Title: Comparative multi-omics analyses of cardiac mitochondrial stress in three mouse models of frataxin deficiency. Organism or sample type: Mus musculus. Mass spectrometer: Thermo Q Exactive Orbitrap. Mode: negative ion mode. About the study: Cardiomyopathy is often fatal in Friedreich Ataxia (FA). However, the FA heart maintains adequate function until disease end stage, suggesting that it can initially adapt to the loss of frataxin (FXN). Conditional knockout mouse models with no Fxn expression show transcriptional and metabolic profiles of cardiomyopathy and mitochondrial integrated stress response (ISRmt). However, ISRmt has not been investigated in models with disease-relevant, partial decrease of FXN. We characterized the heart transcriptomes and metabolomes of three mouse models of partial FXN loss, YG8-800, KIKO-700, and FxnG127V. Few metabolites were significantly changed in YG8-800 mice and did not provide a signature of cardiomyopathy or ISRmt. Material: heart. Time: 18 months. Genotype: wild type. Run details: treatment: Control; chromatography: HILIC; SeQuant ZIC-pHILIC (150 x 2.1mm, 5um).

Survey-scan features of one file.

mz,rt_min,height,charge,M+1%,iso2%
290.945,8.24,5.6e4,-,-,-
340.086,8.24,4.0e4,-,-,-
422.090,8.24,3.9e4,-,-,-
228.073,8.24,3.7e4,-,-,-
137.987,8.24,3.6e4,-,-,-
212.979,8.24,2.9e4,-,-,-
282.156,8.24,2.6e4,-,-,-
198.075,8.26,1.6e5,-,-,-
313.114,8.26,4.6e4,-,-,-
347.026,8.26,3.8e4,-,-,-
83.014,8.26,3.1e4,-,-,-
289.070,8.26,3.0e4,-,-,-
434.108,8.26,2.9e4,-,-,-
504.092,8.26,2.7e4,-,-,-
168.078,8.28,6.5e4,-,-,-
263.012,8.28,6.1e4,-,-,-
232.979,8.28,4.9e4,-,-,-
201.049,8.28,4.3e4,-,-,-
431.586,8.28,4.2e4,-,-,-
125.900,8.28,3.2e4,-,-,-
144.002,8.28,3.1e4,-,-,-
253.093,8.28,2.9e4,-,-,-
112.012,8.28,2.6e4,-,-,-
116.973,8.30,1.6e5,-,-,-
134.895,8.30,8.9e4,-,-,-
130.041,8.30,3.4e4,-,-,-
165.030,8.30,3.1e4,-,-,-
117.929,8.30,2.9e4,-,-,-
316.088,8.30,2.6e4,-,-,-
209.989,8.32,4.6e4,-,-,-
502.077,8.32,2.5e4,-,-,-
117.069,8.32,2.5e4,-,-,-
196.059,8.34,1.7e5,-,-,-
305.023,8.34,1.3e5,-,-,-
420.074,8.34,4.0e4,-,-,-
292.031,8.34,3.8e4,-,-,-
172.015,8.34,3.0e4,-,-,-
116.043,8.34,2.5e4,-,-,-
282.084,8.36,2.7e5,1,13,-
203.104,8.36,1.0e5,-,-,-
256.068,8.36,9.2e4,-,-,-
199.034,8.36,8.4e4,-,-,-
338.071,8.36,6.0e4,-,-,-
184.073,8.36,4.1e4,-,-,-
235.039,8.36,3.4e4,-,-,-
278.062,8.36,2.7e4,-,-,-
208.073,8.38,5.9e4,-,-,-
159.077,8.38,5.1e4,-,-,-
364.087,8.38,5.0e4,-,-,-
163.004,8.38,2.8e4,-,-,-
453.600,8.38,2.4e4,-,-,-
130.087,8.40,3.1e5,-,-,-
217.083,8.40,1.5e5,-,-,-
187.038,8.40,7.7e4,-,-,-
170.082,8.40,3.7e4,-,-,-
237.008,8.42,6.2e4,-,-,-
299.006,8.42,3.2e4,-,-,-
229.069,8.42,3.1e4,-,-,-
189.035,8.42,3.0e4,-,-,-
271.042,8.42,2.9e4,-,-,-
92.034,8.42,2.7e4,-,-,-
119.947,8.44,9.4e4,-,-,-
211.082,8.44,7.8e4,-,-,-
228.084,8.44,4.0e4,-,-,-
285.026,8.44,3.9e4,-,-,-
232.045,8.44,3.5e4,-,-,-
121.944,8.44,3.4e4,-,-,-
253.031,8.46,2.9e5,1,9,6
235.954,8.46,8.1e4,-,-,-
214.057,8.46,4.3e4,-,-,-
141.011,8.46,3.8e4,-,-,-
101.981,8.46,3.6e4,-,-,-
122.033,8.46,3.0e4,-,-,-
366.033,8.46,2.6e4,-,-,-
175.025,8.46,2.5e4,-,-,-
143.991,8.48,3.2e5,-,-,-
92.975,8.48,2.9e5,-,-,-
274.066,8.48,4.5e4,-,-,-
322.114,8.48,4.2e4,-,-,-
225.994,8.48,3.4e4,-,-,-
145.062,8.48,3.3e4,-,-,-
343.037,8.48,3.1e4,-,-,-
204.000,8.50,7.2e4,-,-,-
176.981,8.50,5.5e4,-,-,-
263.117,8.50,5.1e4,-,-,-
286.003,8.50,5.0e4,-,-,-
236.980,8.50,4.9e4,-,-,-
273.076,8.50,4.9e4,-,-,-
141.022,8.50,3.6e4,-,-,-
273.146,8.50,2.7e4,-,-,-
76.012,8.50,2.6e4,-,-,-
109.008,8.50,2.5e4,-,-,-
189.088,8.53,3.1e5,1,8,-
290.136,8.53,4.6e4,-,-,-
213.125,8.55,1.2e5,-,-,-
185.994,8.55,7.3e4,-,-,-
292.042,8.55,5.2e4,-,-,-
149.024,8.55,3.5e4,-,-,-
304.036,8.55,3.2e4,-,-,-
352.050,8.55,3.2e4,-,-,-
168.067,8.55,3.1e4,-,-,-
374.045,8.55,2.6e4,-,-,-
210.038,8.57,2.9e5,1,6,-
283.029,8.57,2.5e5,-,-,-
320.062,8.57,2.3e5,1,12,-
302.052,8.57,1.9e5,-,-,-
279.060,8.57,6.4e4,-,-,-
236.992,8.57,5.7e4,-,-,-
270.047,8.57,5.2e4,-,-,-
447.035,8.57,4.6e4,-,-,-
319.078,8.57,4.6e4,-,-,-
321.051,8.57,3.1e4,-,-,-
178.978,8.57,2.4e4,-,-,-
390.134,8.59,2.5e4,-,-,-
217.003,8.61,2.0e5,-,-,-
280.069,8.61,1.8e5,1,12,-
89.046,8.61,1.3e5,-,-,-
150.001,8.61,4.7e4,-,-,-
149.046,8.61,3.9e4,-,-,-
315.033,8.61,2.7e4,-,-,-
289.141,8.61,2.5e4,-,-,-
195.044,8.63,3.0e5,1,6,-
303.060,8.63,8.9e4,-,-,-
325.042,8.63,6.8e4,-,-,-
152.023,8.65,2.0e5,-,-,-
108.020,8.65,5.4e4,-,-,-
211.036,8.65,2.8e4,-,-,-
384.113,8.65,2.7e4,-,-,-
341.121,8.65,2.6e4,-,-,-
347.034,8.67,5.2e4,-,-,-
141.011,8.67,3.7e4,-,-,-
152.072,8.67,2.5e4,-,-,-
307.042,8.67,2.5e4,-,-,-
265.031,8.69,9.6e4,-,-,-
362.131,8.69,7.3e4,-,-,-
253.050,8.69,5.7e4,-,-,-
384.125,8.69,3.6e4,-,-,-
243.036,8.69,3.4e4,-,-,-
312.132,8.69,3.1e4,-,-,-
302.122,8.71,2.9e5,1,13,-
155.010,8.71,2.5e5,-,-,-
187.109,8.71,1.6e5,-,-,-
225.055,8.71,1.6e5,-,-,-
89.047,8.71,1.1e5,-,-,-
94.972,8.71,9.9e4,-,-,-
253.093,8.71,7.6e4,-,-,-
182.082,8.71,6.6e4,-,-,-
300.143,8.71,5.3e4,-,-,-
463.228,8.71,3.6e4,-,-,-
228.085,8.71,3.1e4,-,-,-
209.989,8.71,3.0e4,-,-,-
183.027,8.73,1.8e5,-,-,-
112.015,8.73,7.1e4,-,-,-
180.034,8.73,5.9e4,-,-,-
131.010,8.73,5.5e4,-,-,-
193.072,8.73,5.2e4,-,-,-
127.001,8.75,2.1e5,-,-,-
544.309,8.75,7.4e4,-,-,-
174.012,8.75,4.8e4,-,-,-
154.037,8.75,4.2e4,-,-,-
357.180,8.75,3.1e4,-,-,-
341.219,8.75,3.0e4,-,-,-
461.248,8.75,2.5e4,-,-,-
381.224,8.77,3.4e5,1,19,-
540.350,8.77,9.8e4,1,27,-
250.130,8.77,9.1e4,-,-,-
223.094,8.77,8.9e4,-,-,-
379.245,8.77,8.1e4,-,-,-
624.333,8.77,5.5e4,-,-,-
703.435,8.77,5.3e4,-,-,-
187.010,8.77,4.5e4,-,-,-
318.047,8.77,4.1e4,-,-,-
139.038,8.77,4.0e4,-,-,-
347.025,8.77,3.7e4,-,-,-
701.456,8.77,3.5e4,-,-,-
173.057,8.77,3.2e4,-,-,-
171.041,8.77,2.8e4,-,-,-
626.312,8.77,2.8e4,-,-,-
785.437,8.77,2.7e4,-,-,-
256.086,8.77,2.5e4,-,-,-
196.075,8.79,2.7e5,1,7,33
187.072,8.79,2.2e5,1,8,-
169.098,8.79,2.1e5,1,11,-
542.330,8.79,2.1e5,1,23,-
112.988,8.79,1.5e5,-,-,-
118.051,8.79,1.0e5,-,-,-
217.119,8.79,9.5e4,-,-,-
114.936,8.79,8.5e4,-,-,-
154.062,8.79,5.9e4,-,-,-
99.045,8.79,5.6e4,-,-,-
175.025,8.79,5.3e4,-,-,-
204.124,8.79,4.6e4,-,-,-
262.129,8.79,4.6e4,-,-,-
171.078,8.79,4.2e4,-,-,-
222.098,8.79,3.7e4,-,-,-
221.117,8.79,3.4e4,-,-,-
119.030,8.79,3.3e4,-,-,-
344.133,8.79,3.0e4,-,-,-
154.026,8.79,3.0e4,-,-,-
622.354,8.79,2.8e4,-,-,-
